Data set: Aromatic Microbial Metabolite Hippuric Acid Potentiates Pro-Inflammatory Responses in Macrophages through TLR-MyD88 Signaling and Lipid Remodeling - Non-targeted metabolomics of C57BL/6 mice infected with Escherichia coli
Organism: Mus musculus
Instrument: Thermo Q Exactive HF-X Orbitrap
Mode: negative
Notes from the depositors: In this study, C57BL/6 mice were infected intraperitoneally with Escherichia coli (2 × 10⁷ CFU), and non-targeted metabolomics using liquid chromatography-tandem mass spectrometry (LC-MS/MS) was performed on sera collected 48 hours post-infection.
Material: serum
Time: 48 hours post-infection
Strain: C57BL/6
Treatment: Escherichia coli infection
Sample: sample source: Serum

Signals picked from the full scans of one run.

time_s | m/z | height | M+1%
490 | 76.9700 | 1.2e6 | -
490 | 87.0452 | 1.2e6 | -
490 | 116.9285 | 1.1e6 | -
490 | 346.9917 | 4.7e5 | -
490 | 269.0144 | 4.0e5 | -
490 | 490.0503 | 3.3e5 | 20
490 | 365.0022 | 3.1e5 | -
490 | 272.8834 | 3.0e5 | -
490 | 169.0870 | 2.2e5 | -
490 | 383.1005 | 1.8e5 | -
490 | 330.0808 | 1.8e5 | -
490 | 617.2057 | 1.7e5 | -
490 | 482.0645 | 1.7e5 | -
491 | 154.9474 | 4.5e5 | -
491 | 290.0884 | 3.5e5 | 20
491 | 206.0493 | 2.5e5 | -
491 | 173.9575 | 2.3e5 | -
492 | 132.8678 | 3.0e5 | -
492 | 139.0070 | 2.9e5 | -
492 | 245.0434 | 2.0e5 | -
494 | 172.9579 | 2.6e6 | -
495 | 391.0181 | 2.3e5 | -
495 | 966.3531 | 2.2e5 | -
496 | 113.0244 | 6.8e5 | -
496 | 232.9248 | 3.4e5 | -
496 | 232.0828 | 3.1e5 | -
497 | 117.0193 | 6.6e5 | -
497 | 159.0663 | 6.5e5 | 9
497 | 174.0408 | 3.5e5 | -
497 | 295.0970 | 1.7e5 | -
498 | 191.0198 | 2.1e6 | -
498 | 966.5761 | 2.4e5 | -
499 | 966.4639 | 2.0e5 | -
500 | 179.0562 | 3.6e6 | -
500 | 219.1756 | 3.3e6 | -
500 | 113.0244 | 3.1e6 | -
500 | 138.0197 | 3.1e6 | -
500 | 124.0073 | 2.5e6 | -
500 | 245.0127 | 2.1e6 | 8
500 | 71.0138 | 1.5e6 | -
